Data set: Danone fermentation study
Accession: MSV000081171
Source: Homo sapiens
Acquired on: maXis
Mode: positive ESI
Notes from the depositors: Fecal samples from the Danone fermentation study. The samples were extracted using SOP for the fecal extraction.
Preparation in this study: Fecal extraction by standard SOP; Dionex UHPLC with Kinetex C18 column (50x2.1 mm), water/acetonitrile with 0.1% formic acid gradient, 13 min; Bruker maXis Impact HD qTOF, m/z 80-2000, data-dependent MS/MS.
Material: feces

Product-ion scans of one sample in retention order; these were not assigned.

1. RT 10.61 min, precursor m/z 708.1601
MZ:
365.134 706.153 706.487
norm. int.:
31 772 1000

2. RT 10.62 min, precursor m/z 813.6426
MZ:
87.043 233.171 283.264 337.106 706.148 706.490 706.844 809.702 812.057 813.648
norm. int.:
55 54 69 70 60 113 63 58 92 1000

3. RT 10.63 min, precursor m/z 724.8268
MZ:
81.031 87.042 685.438 686.438 706.158 706.484 706.818 721.498 723.155 724.833
norm. int.:
117 147 1000 525 865 816 665 137 130 586

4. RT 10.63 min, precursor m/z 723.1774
MZ:
283.264 679.466 685.437 686.445 687.443 706.148 720.489 721.494 721.621 723.173
norm. int.:
133 125 1000 216 124 273 136 427 141 276

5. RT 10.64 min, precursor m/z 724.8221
MZ:
685.439 686.439 706.155 706.490 706.819 707.156 721.511 722.514 723.178 724.828
norm. int.:
1000 380 767 802 529 242 188 133 231 948

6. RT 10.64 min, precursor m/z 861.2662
MZ:
612.410 706.497 706.820 853.594 857.673 858.674 859.264 859.615 859.682 861.267
norm. int.:
56 91 54 54 506 223 103 190 80 1000

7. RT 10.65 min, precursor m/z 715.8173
MZ:
87.040 711.820 712.144 712.466 712.582 712.824 713.154 713.531 713.834 715.823
norm. int.:
202 284 613 362 230 266 155 186 147 1000

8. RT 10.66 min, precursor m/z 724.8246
MZ:
685.439 686.441 687.447 706.151 706.486 706.820 721.496 722.513 723.168 724.824
norm. int.:
815 421 127 649 1000 324 154 125 155 833

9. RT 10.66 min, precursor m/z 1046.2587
MZ:
505.334 563.380 621.419 679.461 680.473 737.494 795.550 796.549 853.593 1046.262
norm. int.:
166 276 187 212 183 300 324 185 268 1000

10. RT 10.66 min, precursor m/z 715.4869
MZ:
156.098 233.163 273.189 306.897 711.815 712.148 712.483 713.821 713.963 715.483
norm. int.:
121 118 145 131 579 332 325 172 128 1000

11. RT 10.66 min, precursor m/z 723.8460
MZ:
175.134 200.120 685.440 686.440 687.446 706.151 706.488 706.824 721.511 722.182
norm. int.:
77 89 1000 345 83 422 563 267 237 82

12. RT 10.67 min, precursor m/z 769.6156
MZ:
101.069 285.269 504.438 706.157 706.490 725.511 766.535 767.647 768.046 769.620
norm. int.:
39 36 32 74 65 44 34 51 87 1000

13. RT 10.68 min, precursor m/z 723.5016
MZ:
81.030 87.042 685.433 686.442 706.153 706.468 706.831 721.013 721.522 723.507
norm. int.:
128 128 1000 242 441 212 159 128 249 393

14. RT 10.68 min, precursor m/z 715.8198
MZ:
87.044 197.109 200.131 364.251 496.345 712.148 712.482 712.584 714.162 715.821
norm. int.:
160 95 105 99 105 163 344 97 121 1000

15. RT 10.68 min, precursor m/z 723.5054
MZ:
87.042 283.266 337.102 447.288 685.438 686.450 706.151 706.489 721.496 723.501
norm. int.:
403 218 214 169 1000 282 230 390 239 657

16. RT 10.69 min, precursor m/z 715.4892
MZ:
87.042 337.110 505.345 711.817 712.146 712.455 712.824 713.628 713.835 715.484
norm. int.:
228 295 154 193 369 252 180 158 271 1000

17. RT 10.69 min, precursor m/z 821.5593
MZ:
685.449 706.156 706.491 817.579 818.519 818.586 819.240 819.593 819.902 821.552
norm. int.:
100 101 95 111 104 96 116 134 356 1000

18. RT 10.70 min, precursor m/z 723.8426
MZ:
81.029 87.043 157.120 685.438 686.433 706.152 706.484 721.474 721.512 723.850
norm. int.:
173 327 152 1000 350 361 367 153 225 319

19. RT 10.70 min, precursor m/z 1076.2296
MZ:
87.041 1047.742 1048.234 1052.739 1053.221 1054.244 1073.261 1073.755 1074.262 1076.237
norm. int.:
82 116 189 70 46 55 151 137 136 1000

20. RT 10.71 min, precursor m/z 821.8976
MZ:
87.042 481.303 649.416 685.449 706.485 788.060 818.925 819.895 820.231 821.888
norm. int.:
148 81 90 99 169 78 93 307 285 1000

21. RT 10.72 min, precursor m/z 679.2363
MZ:
337.105 338.110 365.137 366.138 496.333 551.321 607.388 663.466 676.465 677.409
norm. int.:
669 103 1000 246 32 47 37 33 39 213

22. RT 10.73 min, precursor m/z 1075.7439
MZ:
87.044 101.095 186.123 1047.739 1048.224 1053.236 1053.727 1073.266 1073.754 1075.732
norm. int.:
105 48 59 77 56 76 98 84 281 1000

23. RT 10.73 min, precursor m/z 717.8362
MZ:
81.032 87.044 117.088 283.263 286.854 438.284 495.325 715.479 715.818 716.159
norm. int.:
100 275 104 166 99 102 98 798 1000 509

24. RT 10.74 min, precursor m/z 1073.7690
MZ:
87.043 99.080 117.091 203.132 503.315 1047.731 1052.730 1053.214 1070.783 1073.755
norm. int.:
513 306 240 321 196 188 262 321 262 1000

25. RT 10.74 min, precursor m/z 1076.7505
MZ:
87.044 1047.733 1048.245 1048.734 1073.253 1073.588 1073.753 1074.257 1074.764 1076.737
norm. int.:
84 108 72 47 180 39 258 215 127 1000

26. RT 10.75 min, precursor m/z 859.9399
MZ:
365.142 389.253 467.818 612.403 706.152 795.544 795.580 857.685 858.286 859.942
norm. int.:
417 447 455 584 705 439 500 879 606 1000

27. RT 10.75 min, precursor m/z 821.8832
MZ:
87.043 233.174 316.211 337.102 706.494 706.829 818.571 819.902 820.243 821.891
norm. int.:
217 200 117 115 79 90 155 411 482 1000

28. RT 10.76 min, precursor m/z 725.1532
MZ:
81.029 87.044 389.248 685.436 686.443 706.154 706.487 723.173 723.503 725.159
norm. int.:
53 89 46 261 87 104 102 88 147 1000

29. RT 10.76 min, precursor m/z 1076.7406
MZ:
87.043 621.416 1047.729 1048.253 1073.265 1073.762 1074.264 1074.577 1074.768 1076.742
norm. int.:
46 60 115 61 187 233 138 47 167 1000

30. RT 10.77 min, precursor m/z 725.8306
MZ:
87.043 685.436 686.444 706.151 706.482 723.168 723.506 723.840 724.182 725.833
norm. int.:
60 166 61 74 72 92 143 139 98 1000

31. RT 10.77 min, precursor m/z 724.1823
MZ:
87.042 117.090 283.263 438.282 467.305 685.438 686.442 706.151 721.505 724.181
norm. int.:
301 246 239 262 224 1000 409 467 292 401

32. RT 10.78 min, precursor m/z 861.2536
MZ:
99.076 117.090 525.356 612.410 641.452 795.542 857.668 858.288 859.279 859.621
norm. int.:
218 342 277 196 212 199 202 205 779 1000

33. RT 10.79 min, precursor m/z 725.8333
MZ:
87.043 685.437 686.436 706.152 706.485 723.174 723.501 723.846 724.179 725.832
norm. int.:
56 129 57 49 50 52 83 87 116 1000

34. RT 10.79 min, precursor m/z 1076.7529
MZ:
87.042 99.080 853.582 1052.730 1053.723 1073.243 1073.740 1074.268 1074.776 1076.750
norm. int.:
72 47 36 36 44 81 152 221 146 1000

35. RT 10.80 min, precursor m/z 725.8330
MZ:
87.043 117.090 244.167 685.439 686.437 723.167 723.494 723.852 724.183 725.834
norm. int.:
32 47 34 106 58 45 66 101 95 1000

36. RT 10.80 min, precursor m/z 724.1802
MZ:
87.043 99.079 101.095 117.089 186.124 305.873 685.434 686.437 721.508 724.178
norm. int.:
369 294 298 323 309 429 1000 459 290 581

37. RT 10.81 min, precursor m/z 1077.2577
MZ:
87.042 737.505 1053.734 1073.251 1073.756 1074.263 1074.774 1075.279 1075.733 1077.249
norm. int.:
59 32 31 45 105 103 165 142 430 1000

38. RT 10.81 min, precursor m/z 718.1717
MZ:
87.042 117.089 233.179 244.166 389.253 438.282 467.305 715.485 715.818 716.161
norm. int.:
327 439 306 315 304 378 369 325 1000 318

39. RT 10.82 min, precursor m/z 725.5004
MZ:
186.128 325.223 447.292 621.423 685.440 686.444 723.174 723.507 723.844 725.499
norm. int.:
27 41 27 27 67 29 39 41 93 1000

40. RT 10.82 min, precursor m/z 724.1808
MZ:
81.030 117.090 447.298 496.332 525.853 621.419 679.463 685.441 686.438 724.179
norm. int.:
277 429 318 332 318 334 374 929 404 1000

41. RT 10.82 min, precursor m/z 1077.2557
MZ:
87.043 313.195 505.340 1073.239 1073.739 1074.269 1074.777 1075.267 1075.733 1077.254
norm. int.:
30 40 33 50 81 185 141 101 381 1000

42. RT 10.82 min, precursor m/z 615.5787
MZ:
319.225 337.109 573.365 611.891 612.400 612.914 613.335 613.420 613.934 615.584
norm. int.:
24 21 33 42 57 73 71 21 23 1000

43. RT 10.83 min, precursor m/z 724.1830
MZ:
87.042 117.091 175.134 305.869 438.288 583.390 621.422 679.462 685.440 724.179
norm. int.:
288 336 237 300 231 239 313 298 660 1000

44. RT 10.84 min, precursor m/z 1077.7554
MZ:
563.375 679.453 853.579 1073.767 1074.272 1074.786 1075.287 1075.729 1076.237 1077.760
norm. int.:
44 38 39 84 110 182 136 465 481 1000

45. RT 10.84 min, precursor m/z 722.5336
MZ:
99.079 117.091 306.206 438.288 447.293 467.310 496.334 505.338 679.459 685.442
norm. int.:
788 827 878 958 781 800 1000 708 891 973

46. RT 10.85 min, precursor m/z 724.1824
MZ:
117.089 157.121 273.187 363.915 409.268 525.354 679.462 685.436 686.440 724.183
norm. int.:
435 292 288 404 294 298 307 718 307 1000

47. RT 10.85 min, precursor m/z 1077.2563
MZ:
117.092 795.549 969.665 1052.737 1073.746 1074.264 1074.776 1075.270 1075.730 1077.252
norm. int.:
35 23 19 21 51 85 96 71 151 1000

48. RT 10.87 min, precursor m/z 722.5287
MZ:
87.044 99.079 117.091 438.286 447.293 467.312 505.333 563.374 621.421 685.438
norm. int.:
569 542 1000 535 583 721 728 562 711 667

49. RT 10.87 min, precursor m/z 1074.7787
MZ:
87.046 117.088 186.124 563.393 621.417 679.460 737.516 911.629 912.623 1074.777
norm. int.:
199 293 186 199 158 275 214 181 232 1000

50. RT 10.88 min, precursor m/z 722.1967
MZ:
99.079 117.090 344.902 389.254 409.268 447.293 505.332 621.417 685.444 718.503
norm. int.:
893 730 845 980 1000 854 564 810 661 664

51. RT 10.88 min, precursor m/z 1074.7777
MZ:
157.122 447.298 679.454 737.511 795.556 853.581 911.633 1027.731 1072.323 1074.778
norm. int.:
159 163 248 217 274 181 195 219 150 1000

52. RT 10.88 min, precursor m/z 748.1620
MZ:
725.499 725.832 726.165 726.503 726.832 744.504 744.839 745.179 745.503 745.840
norm. int.:
946 1000 770 416 128 412 296 275 149 130

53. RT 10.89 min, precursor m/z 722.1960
MZ:
117.090 267.177 325.220 389.258 438.288 447.295 467.312 505.338 621.418 679.460
norm. int.:
1000 886 855 810 771 1000 705 789 726 848

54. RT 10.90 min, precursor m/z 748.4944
MZ:
615.593 725.497 725.835 726.170 726.506 726.836 744.509 744.841 745.193 745.547
norm. int.:
120 1000 728 781 479 183 235 414 229 105

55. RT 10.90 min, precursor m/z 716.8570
MZ:
99.079 117.091 247.832 302.211 305.878 389.252 447.293 467.307 505.339 525.351
norm. int.:
575 1000 621 534 662 605 537 567 534 646

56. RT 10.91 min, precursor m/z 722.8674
MZ:
117.090 267.177 438.287 447.295 505.339 525.351 563.379 621.417 679.464 685.433
norm. int.:
1000 770 705 749 746 722 835 985 982 884

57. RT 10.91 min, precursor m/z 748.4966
MZ:
615.590 725.498 725.838 726.174 726.498 726.825 744.524 744.840 745.190 745.505
norm. int.:
128 945 1000 705 448 129 112 311 188 181

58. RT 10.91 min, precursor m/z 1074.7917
MZ:
186.127 563.384 621.420 737.504 738.508 795.552 853.582 911.635 969.682 1074.782
norm. int.:
173 225 243 231 176 265 274 259 323 1000

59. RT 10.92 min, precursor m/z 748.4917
MZ:
725.497 725.832 726.163 726.506 726.840 727.514 744.494 744.838 745.182 745.499
norm. int.:
910 1000 536 264 95 62 230 316 276 84

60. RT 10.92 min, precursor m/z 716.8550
MZ:
99.079 117.090 175.133 215.146 267.177 389.254 409.263 438.289 467.311 525.358
norm. int.:
707 774 646 634 730 610 683 1000 605 704
